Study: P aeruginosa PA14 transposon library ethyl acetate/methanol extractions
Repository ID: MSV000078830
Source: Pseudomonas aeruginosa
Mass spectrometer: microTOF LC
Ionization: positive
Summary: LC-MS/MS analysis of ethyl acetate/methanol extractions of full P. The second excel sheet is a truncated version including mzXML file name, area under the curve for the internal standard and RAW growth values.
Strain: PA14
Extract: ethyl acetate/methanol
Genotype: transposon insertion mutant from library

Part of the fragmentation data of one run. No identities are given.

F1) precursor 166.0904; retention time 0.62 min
77.037	126
79.053	68
80.058	11
81.032	11
91.053	104
92.056	28
93.070	64
94.074	24
95.050	117
96.052	20
102.045	59
103.055	999
104.058	80
105.045	134
107.049	13
118.065	29
119.071	20
120.082	672
121.084	83
131.046	18

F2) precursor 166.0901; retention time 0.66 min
77.036	122
79.051	46
84.959	11
91.053	127
92.055	16
93.068	46
94.060	16
95.048	122
103.054	999
104.057	76
105.044	184
106.047	15
107.047	13
118.064	35
119.069	12
120.081	834
121.084	85
122.059	12
131.045	12

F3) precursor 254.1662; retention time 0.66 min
70.067	35
95.083	25
97.076	19
98.057	99
99.064	13
100.075	15
110.069	17
114.057	13
120.080	17
122.101	40
125.071	184
126.073	20
140.105	16
143.078	23
152.130	15
154.078	34
166.133	17
166.963	24
167.038	13
167.117	206
168.117	40
179.137	34
186.114	20
190.100	22
194.127	91
195.114	999
196.116	191
197.116	24
198.931	19
209.137	12
216.942	17
220.113	13
221.050	14
234.956	15
237.140	32
254.163	116

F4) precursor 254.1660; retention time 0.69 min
98.058	119
122.097	30
125.071	157
126.077	20
132.075	27
166.158	23
167.120	191
168.118	49
169.137	17
177.095	19
184.110	18
190.056	14
193.100	31
194.129	38
195.113	999
196.115	141
198.979	11
201.235	25
201.932	15
216.940	55
217.943	20
234.951	51
237.139	22
254.163	89

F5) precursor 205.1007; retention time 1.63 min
74.019	93
91.054	259
105.039	79
115.058	146
116.054	90
117.057	301
118.064	591
119.073	127
130.064	518
131.060	79
132.079	169
140.053	87
141.058	82
142.065	183
143.072	591
144.080	619
146.061	999
147.064	70
155.061	59
159.089	87
160.078	53
170.064	225
186.019	68
188.077	65
189.074	87

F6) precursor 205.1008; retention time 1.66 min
80.043	49
84.084	36
91.055	123
92.056	40
115.054	185
117.061	172
118.064	314
119.067	52
129.039	25
130.065	148
132.084	58
133.083	22
139.086	24
142.066	334
143.072	720
143.993	36
144.081	331
145.083	54
146.061	999
147.064	75
154.969	22
155.081	66
155.975	42
158.084	22
159.093	130
160.083	28
161.104	25
170.058	139
171.083	32
188.068	80

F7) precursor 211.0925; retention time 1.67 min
84.969	66
95.064	85
105.046	104
106.962	76
110.073	167
116.047	113
118.060	117
135.089	76
139.962	107
155.156	79
156.071	148
166.126	63
167.072	60
168.069	999
169.085	120
174.014	88
181.064	107
182.084	145
183.023	76
183.090	227
184.094	104
192.057	151
196.063	813
197.068	170
198.075	66

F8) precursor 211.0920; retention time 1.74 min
84.043	50
86.095	60
110.072	138
136.047	45
141.051	94
142.052	53
154.075	50
156.073	61
167.064	41
168.070	999
169.072	53
171.067	41
174.081	46
174.982	38
182.085	126
183.092	515
184.095	43
193.078	30
196.064	459
197.083	43
201.028	40
209.023	43
211.089	928

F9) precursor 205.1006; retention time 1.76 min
47.997	17
74.024	31
89.036	33
91.053	91
105.072	27
115.054	324
116.051	54
117.059	177
118.066	999
119.074	29
130.067	196
131.067	17
132.080	165
134.941	18
140.046	25
141.058	23
142.065	272
143.073	409
144.080	663
145.071	24
146.062	602
146.809	18
147.065	158
155.069	68
156.055	24
157.068	27
158.088	44
159.092	109
160.077	68
170.063	166
171.067	43
172.990	29
176.995	20
188.071	126
189.079	17

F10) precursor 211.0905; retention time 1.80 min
93.043	26
99.008	16
109.989	11
110.071	71
114.044	14
115.053	17
129.068	17
139.054	13
141.058	13
144.072	12
165.060	19
166.069	33
167.058	36
168.071	934
169.068	99
170.076	18
171.000	20
173.023	14
176.884	14
177.046	18
181.080	17
182.092	15
183.094	428
184.096	110
185.099	14
193.066	13
195.794	10
196.065	408
197.066	137
209.124	11
211.087	999

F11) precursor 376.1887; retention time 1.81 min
70.064	142
72.079	86
84.043	91
97.039	86
120.069	86
125.069	148
127.135	124
129.104	99
136.046	126
153.103	132
159.096	166
166.082	94
170.064	97
175.117	99
181.091	398
182.062	94
188.068	145
199.114	132
211.065	94
211.144	91
220.146	126
227.142	129
228.076	129
229.154	803
239.138	733
240.144	228
245.095	102
254.091	118
266.148	91
267.147	124
294.181	277
312.192	999
313.193	156
315.112	102
341.147	94
358.849	94

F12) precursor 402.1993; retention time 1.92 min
72.082	295
74.019	124
84.049	80
99.096	82
113.072	109
116.065	159
117.072	103
118.067	103
129.103	212
142.048	97
148.057	209
155.112	94
158.096	115
159.077	999
171.109	115
173.099	80
177.079	94
183.148	77
187.070	542
188.078	127
196.106	94
201.128	77
207.083	118
213.135	77
215.143	88
220.076	77
227.063	197
231.114	103
235.094	97
239.138	88
249.146	85
276.097	103
281.066	94
298.148	94
338.124	100
355.145	115

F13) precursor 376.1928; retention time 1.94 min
84.043	95
86.081	103
116.074	231
117.079	82
125.069	182
132.076	90
136.079	215
154.083	122
155.081	419
156.087	101
169.105	87
181.096	425
183.083	199
188.103	117
194.130	84
199.171	171
204.769	106
221.108	103
228.071	136
229.158	727
233.123	422
239.139	482
241.159	155
245.125	87
261.096	84
266.152	144
267.146	144
268.141	136
279.136	180
294.180	324
295.176	150
312.191	999
313.192	201
317.106	112
341.154	139
372.155	109

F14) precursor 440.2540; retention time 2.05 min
70.061	48
86.097	127
116.067	162
125.067	115
139.089	136
167.084	277
171.074	82
173.127	64
175.075	51
183.152	243
184.106	204
196.063	362
197.134	61
200.131	74
209.069	52
211.148	292
212.104	999
213.096	354
227.103	81
229.155	199
230.122	245
244.138	59
246.117	48
264.140	49
286.172	69
308.158	79
310.147	72
325.195	61
326.198	115
327.168	349
328.175	64
346.141	52
353.172	69
361.668	48
373.164	49
410.216	51

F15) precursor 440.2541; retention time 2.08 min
70.063	96
84.075	41
98.058	59
116.071	79
143.079	34
147.040	38
167.082	183
169.138	202
183.152	188
184.108	146
196.067	148
199.117	50
211.146	189
212.103	999
213.106	47
214.116	38
227.105	38
229.157	146
230.119	124
231.114	53
244.155	83
252.174	35
255.110	47
287.157	35
292.144	41
307.196	52
308.158	77
309.145	97
310.138	125
325.186	67
326.205	129
326.666	35
327.171	219
328.170	104
329.159	41
440.259	42

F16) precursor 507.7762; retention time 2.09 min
70.064	178
101.067	174
110.075	216
169.144	149
173.090	261
181.097	153
191.083	174
207.083	182
211.138	220
212.103	228
217.122	730
218.125	381
237.115	270
245.128	191
255.106	224
261.118	166
265.113	178
266.133	199
272.150	158
273.171	191
301.142	158
314.170	999
323.184	199
327.162	187
328.178	270
328.685	158
344.193	170
345.169	576
346.156	506
363.173	257
364.181	377
448.242	162
473.229	187
474.215	348
489.877	232
491.236	253

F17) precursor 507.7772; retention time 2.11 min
70.061	78
110.069	186
155.090	258
183.155	83
191.084	160
201.126	88
208.112	109
217.117	999
218.122	212
226.119	105
232.155	81
235.126	94
237.113	183
238.131	80
246.124	143
248.116	72
266.126	381
299.128	65
301.153	69
314.171	484
315.173	77
322.165	118
328.179	106
345.163	272
345.832	68
346.153	232
358.704	66
363.179	426
380.203	92
431.244	85
446.222	192
473.219	129
474.209	218
475.191	101
476.268	78
491.228	89

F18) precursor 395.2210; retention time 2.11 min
70.063	356
86.092	92
101.073	153
110.073	322
111.048	84
136.069	145
155.092	807
160.078	90
168.095	87
176.078	155
181.099	100
183.147	134
207.129	108
209.102	148
211.036	90
213.127	92
217.120	572
219.124	92
221.107	132
225.134	103
235.123	100
238.158	161
244.163	182
245.122	208
249.100	480
266.126	999
267.138	185
276.123	92
279.752	124
290.048	103
296.159	169
304.188	90
310.119	108
343.064	97
346.144	113
363.178	153

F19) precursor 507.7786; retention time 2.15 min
70.062	93
84.044	67
110.070	172
155.094	92
181.097	162
183.152	67
191.080	158
195.117	90
199.108	153
208.110	96
213.126	84
217.120	999
223.118	101
235.124	115
237.116	144
238.127	71
246.122	89
249.103	113
263.136	60
266.122	305
276.109	71
300.145	162
314.171	652
315.172	80
328.176	92
337.195	55
345.167	308
346.154	114
347.169	58
363.177	325
446.217	82
473.228	135
474.211	257
475.212	71
476.248	60
491.235	96

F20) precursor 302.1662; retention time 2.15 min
70.064	402
72.077	164
73.078	100
84.043	216
86.097	97
87.097	105
98.059	328
115.088	100
130.055	236
136.074	580
137.077	147
147.077	363
148.081	119
152.083	205
153.142	89
158.140	100
161.006	86
169.136	736
170.136	153
180.180	103
183.109	86
196.115	153
197.134	333
198.084	89
199.135	122
204.103	94
211.120	114
216.122	100
227.104	394
233.131	999
234.137	150
242.213	94
243.118	119
244.133	488
245.135	230
261.125	380

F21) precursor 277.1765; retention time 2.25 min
70.063	673
71.065	104
72.079	90
84.042	435
86.094	475
98.058	153
115.086	287
116.070	61
126.052	59
130.048	95
137.072	69
140.143	72
142.112	59
143.117	67
147.075	195
148.078	55
151.126	86
165.136	87
169.135	630
170.140	109
183.151	999
184.152	189
194.119	145
197.124	148
209.148	104
211.144	577
212.150	104
215.139	56
226.121	101
227.101	385
228.110	103
233.854	65
244.129	463
253.278	64
264.207	98
265.216	70

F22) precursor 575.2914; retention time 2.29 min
70.063	59
98.061	41
120.082	194
189.138	37
195.110	37
198.127	90
211.144	72
212.135	37
216.095	55
217.134	999
218.139	98
226.119	297
227.117	53
234.112	94
235.114	34
244.136	50
245.130	527
246.136	45
313.154	39
314.139	93
315.150	38
323.173	89
331.161	310
332.160	53
342.178	64
343.182	67
351.196	40
359.195	41
428.213	619
429.221	85
430.217	55
447.241	53
461.561	35
470.238	77
489.230	34
575.298	81

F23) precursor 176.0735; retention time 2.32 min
92.056	49
93.031	48
102.030	36
103.052	82
116.053	54
117.051	49
118.060	41
120.042	78
130.067	178
131.075	95
144.049	41
146.060	49
158.062	189
159.067	999
160.069	150
162.060	58
164.054	56
174.096	223

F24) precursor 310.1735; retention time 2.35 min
70.064	208
84.077	190
104.053	215
110.076	199
115.080	61
120.080	444
130.085	98
147.113	346
148.060	101
152.091	98
153.070	107
154.023	80
155.133	61
158.100	169
171.993	89
175.058	70
185.194	95
186.089	89
192.110	67
199.138	101
209.133	162
211.138	58
217.136	441
218.103	147
221.184	64
226.154	169
227.128	107
228.119	61
244.166	999
245.171	257
250.183	58
254.019	67
273.129	58
292.201	101
300.182	113
308.094	116

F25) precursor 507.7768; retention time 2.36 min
84.040	133
116.074	198
137.082	148
181.097	539
187.072	156
191.081	289
195.118	167
199.108	213
213.125	216
217.117	919
218.123	281
235.128	220
236.121	144
237.121	239
246.129	365
249.098	456
255.104	148
263.137	228
266.124	498
268.138	144
279.145	201
284.140	137
294.118	140
302.152	144
310.152	232
314.168	999
315.179	160
328.166	406
345.167	201
363.174	315
369.222	152
370.160	137
392.173	171
446.230	311
473.220	346
474.220	498

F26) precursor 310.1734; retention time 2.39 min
68.046	50
70.063	480
84.079	144
85.063	54
104.053	205
110.070	50
120.080	346
121.082	72
129.101	110
130.088	121
131.050	54
147.112	581
148.112	49
153.107	177
167.080	46
181.134	41
185.116	43
192.013	47
200.162	41
209.127	110
210.130	41
215.121	60
217.051	47
217.132	363
218.135	107
220.086	46
226.161	227
227.154	106
244.169	999
245.164	166
246.145	65
255.105	47
263.138	57
266.127	54
300.171	253
308.107	94

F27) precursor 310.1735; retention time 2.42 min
61.014	26
70.064	342
82.068	24
84.079	107
85.063	26
104.053	136
112.078	28
115.085	32
118.074	36
120.080	265
121.085	103
125.067	76
129.102	79
130.089	186
136.076	24
147.112	566
148.112	47
158.084	28
170.062	34
181.106	35
182.076	27
189.126	29
199.138	38
209.134	68
217.135	534
218.138	50
226.157	223
227.138	71
244.168	999
245.162	119
246.061	30
246.138	50
254.146	45
267.084	26
300.164	139
301.171	77

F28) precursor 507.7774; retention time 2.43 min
70.064	200
110.071	308
181.097	152
191.080	186
197.135	166
209.109	166
213.122	149
217.118	999
218.130	196
226.124	146
227.118	240
235.123	210
237.115	230
245.104	349
254.131	193
255.114	173
266.125	200
286.142	149
300.145	156
301.128	295
310.180	193
311.172	146
314.172	870
315.175	237
325.376	159
328.162	349
329.182	152
346.151	149
363.187	196
374.148	156
392.169	193
407.237	176
446.208	159
473.232	163
474.211	633
475.219	186

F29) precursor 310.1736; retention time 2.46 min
70.063	333
71.062	29
84.079	313
85.080	45
104.051	213
113.072	29
116.068	46
120.080	211
126.058	42
129.101	101
130.087	104
135.089	30
136.087	34
147.112	468
148.114	56
152.091	32
153.122	27
158.057	27
177.104	31
183.152	26
189.161	25
199.136	47
201.111	46
209.127	31
210.135	56
217.133	506
218.137	72
226.157	281
227.144	67
229.094	49
244.165	999
245.161	279
254.144	36
263.140	31
281.064	26
300.175	166

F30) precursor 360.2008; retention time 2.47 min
70.096	84
72.079	69
86.095	62
87.026	98
87.097	76
88.040	72
102.055	72
104.054	234
120.083	141
141.103	69
166.084	91
166.142	74
169.135	108
170.059	65
178.072	65
181.105	65
183.143	76
184.076	65
191.042	67
201.119	103
203.093	65
207.110	74
212.102	69
213.128	105
217.131	170
219.121	69
226.159	155
229.156	999
230.158	182
234.107	105
244.140	69
245.123	72
248.160	143
263.138	67
265.129	72
282.123	72

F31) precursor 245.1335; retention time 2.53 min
70.066	97
91.068	94
98.057	220
103.050	78
113.072	80
120.081	423
121.083	196
131.045	47
153.084	87
154.073	999
155.076	113
170.095	64
171.091	71
172.111	498
173.115	64
182.101	83
185.116	50
186.054	57
190.153	64
200.116	66
202.132	59
217.134	175
228.090	50

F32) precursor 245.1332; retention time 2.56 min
95.046	51
98.056	187
103.053	67
112.024	163
113.025	80
118.067	76
120.082	604
121.088	56
126.080	60
131.052	49
136.061	82
153.064	96
154.072	999
154.150	62
155.120	54
160.110	54
161.103	56
171.083	89
172.110	143
189.135	78
199.044	56
200.116	51
217.135	123
230.126	85
245.133	71

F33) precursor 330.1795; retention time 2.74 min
70.064	334
72.080	238
73.084	81
84.044	126
98.063	139
102.053	139
120.076	273
132.076	78
136.054	96
141.102	405
143.094	96
146.083	104
152.093	142
155.113	86
158.044	116
169.097	642
170.107	142
183.114	367
199.117	192
205.079	99
212.112	86
217.135	999
218.139	248
223.102	81
227.104	197
229.119	157
241.103	109
245.124	369
254.120	83
270.162	369
271.159	131
298.156	324
299.157	111
306.135	86
316.165	89
322.085	89

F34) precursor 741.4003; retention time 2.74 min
70.064	35
120.083	37
155.083	279
183.150	275
188.144	93
211.143	52
217.138	65
218.141	52
230.114	999
240.171	188
244.131	46
245.130	145
252.132	112
253.131	61
257.128	117
268.171	90
285.187	51
302.148	63
303.156	37
337.225	535
343.188	40
347.208	42
358.209	105
365.217	243
366.224	57
387.244	50
399.195	98
462.238	38
484.289	537
485.299	124
497.276	59
512.286	506
513.292	156
594.323	209
595.327	69
724.365	45

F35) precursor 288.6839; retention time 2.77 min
70.062	73
83.064	58
93.043	139
110.071	999
111.090	89
116.074	149
120.063	91
121.085	71
126.087	56
135.089	76
146.068	63
164.143	53
165.141	86
166.060	58
171.150	76
178.030	71
178.135	804
179.132	144
180.122	56
181.112	53
183.149	94
184.154	68
186.088	61
193.127	89
200.062	76
207.156	66
211.166	56
213.078	56
223.157	655
227.061	89
233.143	76
234.127	89
235.123	96
246.097	76
251.144	316
252.150	99

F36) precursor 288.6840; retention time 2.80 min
70.063	230
86.092	83
95.058	103
98.096	67
110.072	999
111.075	191
116.065	258
117.072	90
123.057	62
141.149	52
145.053	83
152.052	70
161.095	49
162.116	57
168.083	75
171.125	57
178.135	529
179.138	191
190.140	88
193.136	57
207.156	83
212.102	49
220.142	72
223.157	555
224.170	80
225.125	75
233.104	72
237.072	80
251.156	188
252.153	90
268.161	70
270.072	65
283.109	62

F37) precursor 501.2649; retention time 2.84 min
70.064	155
136.078	66
146.068	38
155.082	183
183.090	54
183.148	175
184.083	44
184.155	50
195.113	37
204.140	56
213.088	174
214.098	36
217.134	111
224.149	39
229.099	175
230.114	999
231.114	37
233.129	97
240.173	59
245.138	93
252.137	72
261.125	134
262.130	55
269.158	37
290.150	50
301.194	127
302.153	59
318.150	74
329.189	64
337.228	190
365.218	72
390.187	87
399.207	86
408.185	47
476.253	64
484.290	45

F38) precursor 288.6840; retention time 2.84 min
70.064	226
86.095	149
95.061	58
96.055	64
107.054	52
110.072	999
111.081	56
116.073	81
118.074	81
122.099	45
123.064	64
131.067	60
135.067	46
138.061	95
155.091	66
158.065	75
159.071	45
178.135	550
179.135	60
181.122	54
184.080	45
184.172	52
187.090	66
198.093	101
206.130	184
211.138	50
215.140	70
218.127	48
221.155	103
223.158	511
224.159	112
228.061	64
240.134	77
251.156	130
252.153	62
279.134	60

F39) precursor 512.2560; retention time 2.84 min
86.095	149
91.049	136
119.049	255
120.084	221
136.077	999
147.047	259
217.130	825
218.128	204
222.161	140
228.128	136
229.160	276
230.117	548
233.129	357
234.135	251
245.130	472
259.113	140
261.126	230
270.121	196
288.996	136
290.145	157
327.057	140
350.196	136
351.186	153
359.200	463
360.202	170
377.174	187
383.691	187
394.186	140
395.200	238
406.211	140
430.188	276
430.693	145
476.733	136
502.271	136
506.275	242
508.288	187

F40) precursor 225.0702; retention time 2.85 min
125.073	24
130.040	16
152.054	48
153.044	20
156.071	25
159.071	17
170.060	39
177.020	27
178.029	24
179.061	999
180.063	190
181.079	27
182.084	16
195.081	17
197.071	29
207.057	337
208.055	89
225.071	115
